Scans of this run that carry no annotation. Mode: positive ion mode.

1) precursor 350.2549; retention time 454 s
M/Z;Abund
143.0777;0.06
144.1136;0.06
171.1099;1.00
218.0740;0.94
332.2545;0.08
333.2613;0.11

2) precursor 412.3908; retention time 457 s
M/Z;Abund
103.9045;0.04
109.0998;0.04
114.0665;1.00
128.9550;0.05
148.9124;0.04
238.0139;0.04
255.2327;0.08
301.1404;0.12
328.0833;0.09
374.3013;0.09

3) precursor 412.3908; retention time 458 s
M/Z;Abund
114.1039;0.26
301.0644;0.20
304.9791;0.15
324.3629;0.29
352.2064;0.17
353.1967;0.19
355.1371;0.15
370.2373;0.18
394.2544;1.00
395.2881;0.81

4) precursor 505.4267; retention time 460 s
M/Z;Abund
411.3820;0.06
445.3497;0.06
447.3499;1.00
487.3063;0.20
488.2958;0.24

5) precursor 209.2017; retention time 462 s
M/Z;Abund
100.0976;0.11
135.0527;0.09
139.1124;0.22
149.0269;0.33
152.1295;0.16
153.1662;0.10
167.1393;0.41
182.2047;0.45
191.0750;1.00
192.0758;0.27

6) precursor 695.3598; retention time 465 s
M/Z;Abund
637.2953;0.95
638.3378;0.06
656.5363;0.14
657.3937;0.09
659.4991;0.08
677.5430;0.04
686.6405;1.00
687.3132;0.29
687.9626;0.13

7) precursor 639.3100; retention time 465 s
M/Z;Abund
393.0875;0.05
394.0911;0.09
395.0928;0.07
526.1852;0.16
527.1874;0.31
582.2481;0.27
583.2504;1.00
639.3141;0.15

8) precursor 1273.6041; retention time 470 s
M/Z;Abund
393.0869;0.10
525.1859;0.22
581.2453;1.00
637.3074;0.23

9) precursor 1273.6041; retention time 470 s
M/Z;Abund
525.1412;0.12
581.2005;0.37
637.2845;1.00

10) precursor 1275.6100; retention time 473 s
M/Z;Abund
525.1718;0.09
526.1792;0.12
527.2485;0.04
581.2102;0.30
582.2490;0.40
583.2195;0.20
637.3256;0.75
638.2992;1.00
639.2845;0.62

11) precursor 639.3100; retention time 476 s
M/Z;Abund
337.0253;0.05
338.0284;0.06
393.0880;0.08
394.0912;0.12
395.0932;0.10
526.1851;0.19
527.1876;0.38
582.2482;0.24
583.2507;1.00
639.3141;0.09

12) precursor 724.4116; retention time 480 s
M/Z;Abund
453.2239;0.18
626.5688;0.20
638.3442;0.22
639.2136;0.22
664.3101;0.36
675.4125;0.23
690.5003;0.16
705.6911;0.30
706.5173;1.00
707.5377;0.64

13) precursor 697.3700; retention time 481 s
M/Z;Abund
625.8520;0.04
637.3458;1.00
638.3716;0.13
659.4119;0.09
679.5155;0.07
689.1910;0.06

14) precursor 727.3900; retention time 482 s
M/Z;Abund
369.1834;0.11
557.2093;0.06
613.2708;0.41
669.3343;1.00
670.3394;0.10
727.3866;0.21

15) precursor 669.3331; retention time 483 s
M/Z;Abund
181.0270;0.18
245.0952;0.08
283.1108;0.12
313.1216;0.31
369.1846;1.00
370.1877;0.10
557.2090;0.54
613.2722;0.92
614.2767;0.14
669.3356;0.42

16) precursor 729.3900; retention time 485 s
M/Z;Abund
369.1831;0.27
370.1866;0.27
557.2144;0.14
558.2147;0.18
613.2715;0.24
614.2743;0.73
615.2759;0.41
669.3334;0.19
670.3368;1.00
671.3408;0.64

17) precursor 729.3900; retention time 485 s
M/Z;Abund
669.4698;0.23
670.3564;1.00
671.3099;0.21

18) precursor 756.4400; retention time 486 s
M/Z;Abund
133.0864;0.14
177.1133;0.06
369.1846;0.09
526.1537;0.04
557.2023;0.07
613.2693;0.37
669.3348;1.00
756.4399;0.27

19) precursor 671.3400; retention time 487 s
M/Z;Abund
181.0268;0.25
313.1214;0.24
369.1844;0.65
370.1875;0.90
371.1901;0.30
558.2125;0.56
559.2149;0.32
614.2753;1.00
615.2775;0.69
671.3409;0.37

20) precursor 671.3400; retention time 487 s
M/Z;Abund
369.1847;0.04
370.1929;0.05
558.2069;0.05
613.6381;0.23
614.3229;1.00
615.1308;0.36

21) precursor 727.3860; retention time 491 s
M/Z;Abund
128.9867;0.05
254.0036;0.05
265.9645;0.05
369.1842;0.35
427.8302;0.05
557.2146;0.12
613.2719;0.80
613.4680;0.06
669.3347;1.00
705.9247;0.05

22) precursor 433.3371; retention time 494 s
M/Z;Abund
162.1112;0.19
163.1174;0.65
191.1125;0.09
192.0966;0.04
204.0998;0.05
205.1060;1.00
206.1120;0.96
223.1389;0.62
372.3107;0.06
373.3166;0.23

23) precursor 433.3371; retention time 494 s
M/Z;Abund
205.1601;0.14
206.1619;0.12
223.1472;1.00
372.3672;0.05
373.3461;0.15
400.3451;0.21
401.3180;0.61
414.3747;0.09
415.3388;0.14

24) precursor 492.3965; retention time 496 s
M/Z;Abund
248.2512;0.24
432.2647;0.36
433.3981;0.99
434.3245;1.00
447.3511;0.49
473.5049;0.67
474.4420;0.45
475.2626;0.33
483.2886;0.28
484.0427;0.24

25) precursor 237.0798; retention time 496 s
M/Z;Abund
135.1158;0.04
152.1502;0.05
163.0768;0.06
177.1176;0.08
179.1222;0.15
181.2142;0.05
191.1274;0.12
219.1764;1.00

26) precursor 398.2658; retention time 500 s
M/Z;Abund
123.0556;0.34
188.0673;0.14
255.2326;1.00

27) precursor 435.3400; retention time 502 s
M/Z;Abund
163.1173;0.40
164.1215;0.33
205.1057;0.47
206.1107;1.00
207.1156;0.78
208.1190;0.25
224.1430;0.36
225.1465;0.25
375.3235;0.24
379.1837;0.20

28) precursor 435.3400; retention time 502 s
M/Z;Abund
206.0992;0.20
207.0919;0.18
223.1243;0.41
224.1217;1.00
225.1032;0.71
375.3152;0.23
402.3254;0.51
403.2907;0.96
416.3384;0.25
417.3261;0.27

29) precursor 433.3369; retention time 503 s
M/Z;Abund
162.1111;0.10
163.1171;0.38
164.1215;0.23
205.1056;0.61
206.1110;1.00
207.1158;0.39
223.1387;0.27
224.1431;0.31
373.3151;0.08
374.3203;0.19

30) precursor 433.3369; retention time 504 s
M/Z;Abund
205.1397;0.12
206.1077;0.22
223.1495;0.72
224.1318;1.00
373.3311;0.10
374.3412;0.20
401.3583;0.43
402.3197;0.83
415.4002;0.22
416.3727;0.22

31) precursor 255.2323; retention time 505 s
M/Z;Abund
167.0754;0.04
195.1013;0.07
199.2210;0.02
209.1832;0.06
213.1440;0.02
219.1159;0.07
227.1872;0.02
237.1124;0.32
238.1520;0.07
255.2287;1.00

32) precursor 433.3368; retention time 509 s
M/Z;Abund
133.0852;0.37
166.0867;0.10
205.0805;0.15
206.0739;0.12
223.1289;1.00
373.3236;0.16
400.3777;0.18
401.3196;0.66
414.5039;0.16
416.2465;0.08

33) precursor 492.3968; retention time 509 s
M/Z;Abund
98.9481;0.40
99.0438;0.60
123.0803;0.59
201.2122;0.31
302.9579;0.33
311.1587;0.38
435.2131;1.00
442.0125;0.46
455.8426;0.39
461.7691;0.38

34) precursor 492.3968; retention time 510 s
M/Z;Abund
432.2801;0.44
433.1081;0.40
434.1413;0.36
447.3672;0.86
457.2005;0.36
473.5229;0.29
474.3982;0.71
475.3365;1.00
483.2840;0.50
483.9748;0.33

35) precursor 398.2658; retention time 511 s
M/Z;Abund
123.0556;1.00
170.0566;0.05
188.0673;0.37
255.2327;0.11

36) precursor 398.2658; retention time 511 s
M/Z;Abund
123.0282;1.00
132.0940;0.07
170.0521;0.44
188.0337;0.82
255.1936;0.37
352.4116;0.05
380.3453;0.11

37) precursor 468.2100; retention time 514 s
M/Z;Abund
256.0163;0.24
257.0196;0.16
258.0131;1.00
468.2126;0.45

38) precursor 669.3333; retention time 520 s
M/Z;Abund
181.0268;0.18
245.0950;0.08
283.1105;0.12
313.1213;0.31
369.1842;1.00
370.1872;0.05
557.2084;0.55
613.2715;0.95
614.2771;0.07
669.3347;0.41

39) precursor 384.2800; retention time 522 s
M/Z;Abund
255.2324;0.32
256.2361;0.54
257.2388;1.00

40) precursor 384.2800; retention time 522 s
M/Z;Abund
255.3143;0.35
256.2787;0.64
257.2332;1.00

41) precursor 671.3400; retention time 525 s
M/Z;Abund
363.1734;0.56
369.1842;0.70
370.1872;1.00
371.1898;0.40
419.2364;0.31
558.2122;0.59
559.2144;0.43
614.2748;1.00
615.2771;0.95
671.3403;0.53

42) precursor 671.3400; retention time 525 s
M/Z;Abund
370.2058;0.05
558.2280;0.05
593.3706;0.06
613.7002;0.23
614.4351;1.00
615.2673;0.33

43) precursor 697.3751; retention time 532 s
M/Z;Abund
309.2499;0.09
441.2289;0.09
637.4078;0.28
638.4917;0.13
639.4871;0.58
641.4310;0.18
655.4081;1.00
678.8920;0.16
679.6757;0.32
680.6211;0.19

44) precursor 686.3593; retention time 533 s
M/Z;Abund
114.1165;0.09
133.0872;0.16
134.9084;0.11
143.0437;0.09
279.3314;0.10
423.8473;0.10
496.2833;1.00
616.0403;0.09
622.4039;0.11
627.3704;0.12

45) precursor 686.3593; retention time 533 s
M/Z;Abund
431.0268;0.17
496.3198;0.16
626.2651;0.10
627.4257;0.12
628.3447;0.08
630.3284;0.07
641.2477;0.07
651.3909;0.08
668.4272;0.26
669.4022;1.00

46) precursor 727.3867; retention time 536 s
M/Z;Abund
397.3328;0.10
471.0620;0.17
573.5222;0.14
639.4363;0.11
643.0710;0.13
667.3652;0.50
668.6766;0.12
669.4442;1.00
709.3579;0.66
710.3843;0.17

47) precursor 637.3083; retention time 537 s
M/Z;Abund
256.0159;0.05
337.0250;0.10
353.1888;0.12
393.0879;0.21
469.1182;0.06
525.1803;0.43
581.2427;1.00

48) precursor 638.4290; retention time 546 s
M/Z;Abund
165.0317;0.15
297.1263;0.09
298.1298;0.06
353.1890;0.58
354.1921;0.67
525.2239;0.08
526.2283;0.22
581.2859;0.18
582.2092;0.11
582.2906;1.00

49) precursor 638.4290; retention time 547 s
M/Z;Abund
354.2128;0.05
526.2316;0.04
581.3295;0.14
582.2929;1.00

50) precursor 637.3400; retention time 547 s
M/Z;Abund
165.0317;0.04
241.0635;0.03
297.1261;0.04
353.1891;0.49
354.1919;0.03
525.1597;0.03
525.2263;0.10
581.2869;0.59
582.2916;0.06
637.3450;1.00

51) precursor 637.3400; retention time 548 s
M/Z;Abund
353.2398;0.11
525.2592;0.05
581.3104;1.00

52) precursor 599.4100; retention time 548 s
M/Z;Abund
219.1749;0.88
220.1784;1.00
221.1818;0.34
258.0140;0.04
543.1916;0.10

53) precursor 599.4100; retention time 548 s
M/Z;Abund
219.1702;0.92
220.1729;1.00
221.1526;0.35
525.3893;0.06
526.3067;0.07
580.7227;0.05
581.5057;0.25
582.3442;0.36

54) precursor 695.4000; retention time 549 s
M/Z;Abund
353.1888;0.05
581.2798;0.14
637.3437;1.00
695.3959;0.62

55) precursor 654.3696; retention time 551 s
M/Z;Abund
436.1808;0.04
636.4972;0.05
637.3530;1.00

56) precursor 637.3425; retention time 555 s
M/Z;Abund
165.0317;0.15
241.0634;0.08
297.1262;0.13
353.1890;1.00
393.0879;0.10
525.1691;0.17
525.2327;0.17
581.2217;0.33
581.2940;0.67
637.3463;0.93

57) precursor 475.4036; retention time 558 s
M/Z;Abund
131.1122;0.27
132.0962;0.24
146.1120;0.47
163.1386;0.05
205.1492;1.00
237.1755;0.15
397.3374;0.05
443.3796;0.07

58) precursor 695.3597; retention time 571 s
M/Z;Abund
184.0918;0.47
413.0828;0.37
414.2642;1.00
477.3480;0.11
565.4923;0.09
609.8683;0.15
635.3748;0.35
637.3476;0.26
676.8893;0.13
677.6428;0.16

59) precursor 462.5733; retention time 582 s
M/Z;Abund
143.1293;0.42
145.0883;1.00
304.2832;0.04
444.6861;0.21

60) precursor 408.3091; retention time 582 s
M/Z;Abund
150.0898;0.14
164.1056;0.16
178.1205;0.18
248.1627;0.51
249.1660;0.41
250.1788;1.00
266.1732;0.90
267.1771;0.86
268.1784;0.18
390.3005;0.16

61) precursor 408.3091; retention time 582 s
M/Z;Abund
220.1154;0.18
221.1387;0.94
222.1473;0.22
248.1954;0.08
249.1544;0.29
250.1496;1.00
266.1613;0.73
334.2858;0.08
362.3086;0.68
406.2813;0.47

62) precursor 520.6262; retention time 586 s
M/Z;Abund
460.1325;0.07
461.1956;0.06
462.5401;1.00
485.2270;0.04
488.4097;0.04
502.4589;0.16
503.2949;0.72
511.9930;0.09

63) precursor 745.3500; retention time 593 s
M/Z;Abund
133.0862;0.20
177.1121;0.09
233.2715;0.06
247.8139;0.06
465.1423;0.07
522.2059;0.06
631.2382;0.58
687.3013;1.00
711.2830;0.06
745.3489;0.32

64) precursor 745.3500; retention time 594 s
M/Z;Abund
687.2942;1.00
727.5236;0.25
728.5179;0.19

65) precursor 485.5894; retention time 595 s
M/Z;Abund
125.0937;0.02
167.0820;0.01
185.1149;0.08
485.5896;1.00

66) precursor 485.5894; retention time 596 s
M/Z;Abund
185.1204;0.13
427.3051;1.00
467.3141;0.14

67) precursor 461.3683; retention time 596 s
M/Z;Abund
162.1112;0.19
163.0953;0.05
163.1173;0.67
191.1124;0.08
204.0998;0.05
205.1059;1.00
206.1119;0.95
223.1388;0.63
400.3417;0.06
401.3479;0.21

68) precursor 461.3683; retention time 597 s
M/Z;Abund
205.1731;0.21
206.1465;0.17
223.1701;1.00
400.3491;0.07
401.3762;0.19
428.3953;0.27
429.3487;0.71
442.4189;0.12
443.3914;0.17

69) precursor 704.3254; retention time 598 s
M/Z;Abund
569.1552;0.08
648.3427;0.06
687.3319;0.89
695.3487;1.00
696.1488;0.29

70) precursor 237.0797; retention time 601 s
M/Z;Abund
104.1173;0.19
135.0992;0.07
139.1182;0.06
152.1659;0.07
177.1140;0.22
179.1299;0.18
201.1788;0.11
209.2480;0.08
219.1038;1.00
220.2769;0.09

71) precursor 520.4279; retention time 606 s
M/Z;Abund
435.2137;0.07
447.3438;0.05
457.0742;0.05
460.1556;0.16
461.2913;0.26
462.3404;0.19
463.2776;0.06
485.3783;0.07
502.2656;0.17
503.3637;1.00

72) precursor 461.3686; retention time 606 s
M/Z;Abund
162.1110;0.20
163.0953;0.05
163.1173;0.61
191.1123;0.07
204.0996;0.07
205.1057;1.00
206.1119;0.90
223.1387;0.55
400.3418;0.05
401.3476;0.17

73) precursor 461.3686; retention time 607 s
M/Z;Abund
205.1050;0.19
206.1233;0.16
222.1490;0.04
223.1429;1.00
400.3682;0.05
401.3618;0.18
428.3569;0.23
429.3662;0.69
442.4139;0.11
443.3956;0.18

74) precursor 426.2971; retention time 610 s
M/Z;Abund
123.0556;0.92
170.0566;0.05
188.0672;0.36
283.2640;1.00

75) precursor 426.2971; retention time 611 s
M/Z;Abund
123.0331;0.33
170.0413;0.13
188.0456;0.28
283.2754;1.00

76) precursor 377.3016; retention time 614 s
M/Z;Abund
85.0558;1.00
86.1120;0.22
87.0672;0.13
92.1020;0.39
102.0559;0.16
132.0751;0.77
134.9752;0.15
195.1406;0.10
359.1844;0.24
360.2611;0.34

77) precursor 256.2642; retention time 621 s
M/Z;Abund
102.0917;0.01
256.2643;1.00

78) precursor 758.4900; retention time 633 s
M/Z;Abund
281.1884;0.04
374.2068;0.32
505.3729;1.00
698.4126;0.15
699.0768;0.06
700.0301;0.06
701.2378;0.11
702.5382;0.10
740.5147;0.12
741.5723;0.07

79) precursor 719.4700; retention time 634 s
M/Z;Abund
135.0809;0.13
136.0840;0.05
163.1490;0.05
184.0742;0.09
191.1436;1.00
192.1471;0.72
193.1499;0.18
551.1779;0.10
607.2388;0.87
663.3025;0.21

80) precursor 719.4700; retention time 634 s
M/Z;Abund
645.4412;0.04
646.3252;0.16
663.2646;0.14
702.3309;1.00

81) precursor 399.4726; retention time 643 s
M/Z;Abund
299.1810;0.08
311.3405;1.00

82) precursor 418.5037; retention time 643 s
M/Z;Abund
98.9755;0.05
357.4407;0.10
376.4568;1.00
377.4603;0.26

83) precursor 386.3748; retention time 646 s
M/Z;Abund
181.1536;0.15
255.2753;0.20
326.2725;0.21
327.2280;0.21
331.1502;0.66
343.2663;0.18
350.3954;0.21
351.2748;0.26
368.2900;0.78
369.1941;1.00

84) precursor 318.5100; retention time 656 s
M/Z;Abund
317.7288;0.21
318.5991;1.00

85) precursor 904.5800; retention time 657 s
M/Z;Abund
630.3797;0.05
635.4375;0.06
799.7474;0.06
800.5742;0.21
856.5845;0.30
886.4728;0.09
887.6996;1.00
892.9367;0.04

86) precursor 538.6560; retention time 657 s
M/Z;Abund
131.1122;0.05
132.0962;0.41
132.1184;0.30
146.1119;0.56
206.1554;1.00
238.1819;0.11

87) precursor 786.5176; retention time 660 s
M/Z;Abund
533.1762;0.73
629.3911;0.41
636.5638;0.43
701.3558;0.49
726.3140;0.57
727.5534;0.57
728.4539;0.51
730.3295;0.79
768.4728;0.67
769.5646;1.00

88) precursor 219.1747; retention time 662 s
M/Z;Abund
56.9181;0.02
133.1451;0.03
161.2121;0.04
163.1514;0.04
175.1492;0.02
177.2206;0.08
178.0948;0.02
201.1722;0.23
203.1388;0.10
219.1717;1.00

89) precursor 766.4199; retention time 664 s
M/Z;Abund
133.0862;0.09
184.0738;0.34
247.2044;0.05
291.2325;0.07
547.2618;0.06
548.2721;0.07
706.4747;0.06
709.2863;0.04
710.3652;0.04
766.4298;1.00

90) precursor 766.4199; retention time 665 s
M/Z;Abund
548.3066;0.21
681.3531;0.16
705.6347;0.10
706.5869;0.19
707.4166;0.09
708.6886;0.23
710.4855;0.16
747.7208;0.09
748.4675;0.15
749.5635;1.00

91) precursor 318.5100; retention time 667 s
M/Z;Abund
95.1333;1.00
143.1366;0.11
157.0859;0.09
185.2267;0.07
191.2385;0.16
209.1232;0.07
248.1186;0.09
255.2599;0.17
260.1487;0.13
301.1712;0.15

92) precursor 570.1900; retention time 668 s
M/Z;Abund
371.1134;0.16
372.0750;0.07
373.0894;0.22
510.4380;0.04
511.4187;0.05
519.9072;0.06
521.1064;1.00
551.3562;0.05
552.4642;0.13
553.4397;0.37

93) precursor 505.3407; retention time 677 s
M/Z;Abund
445.1946;0.24
447.1966;0.19
449.3618;0.17
459.4733;0.12
469.3584;0.16
472.4404;0.24
473.4482;0.96
487.3743;0.52
488.2703;0.38
496.8594;1.00

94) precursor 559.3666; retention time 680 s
M/Z;Abund
499.1789;0.05
503.1729;1.00
541.4171;0.13
542.3944;0.07

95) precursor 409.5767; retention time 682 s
M/Z;Abund
108.1265;0.05
109.1077;1.00
376.6565;0.37

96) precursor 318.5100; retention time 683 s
M/Z;Abund
79.1101;0.36
122.1215;0.78
123.1107;1.00
143.1412;0.53
150.1484;0.51
157.1846;0.36
165.0551;0.47
252.2618;0.41
300.2010;0.93
301.3229;0.68

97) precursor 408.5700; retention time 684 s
M/Z;Abund
108.0959;0.50
109.1021;1.00
348.2585;0.23
366.2688;0.05

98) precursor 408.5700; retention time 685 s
M/Z;Abund
108.0840;0.50
109.0806;1.00
347.7233;0.11
349.2951;0.05
375.6747;0.37
377.2524;0.04

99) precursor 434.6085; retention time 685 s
M/Z;Abund
134.1339;1.00

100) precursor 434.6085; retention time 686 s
M/Z;Abund
134.0865;1.00
415.7073;0.10

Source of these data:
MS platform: LTQ Velos ETD
Study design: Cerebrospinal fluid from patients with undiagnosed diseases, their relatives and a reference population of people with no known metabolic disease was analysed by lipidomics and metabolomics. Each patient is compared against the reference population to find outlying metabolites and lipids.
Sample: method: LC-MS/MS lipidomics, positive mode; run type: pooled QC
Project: Undiagnosed Disease Network Study Results, CSF lipidomics and metabolomics
Keywords: metabolomics, lipidomics, rare disease, cerebrospinal fluid, undiagnosed diseases
Accession: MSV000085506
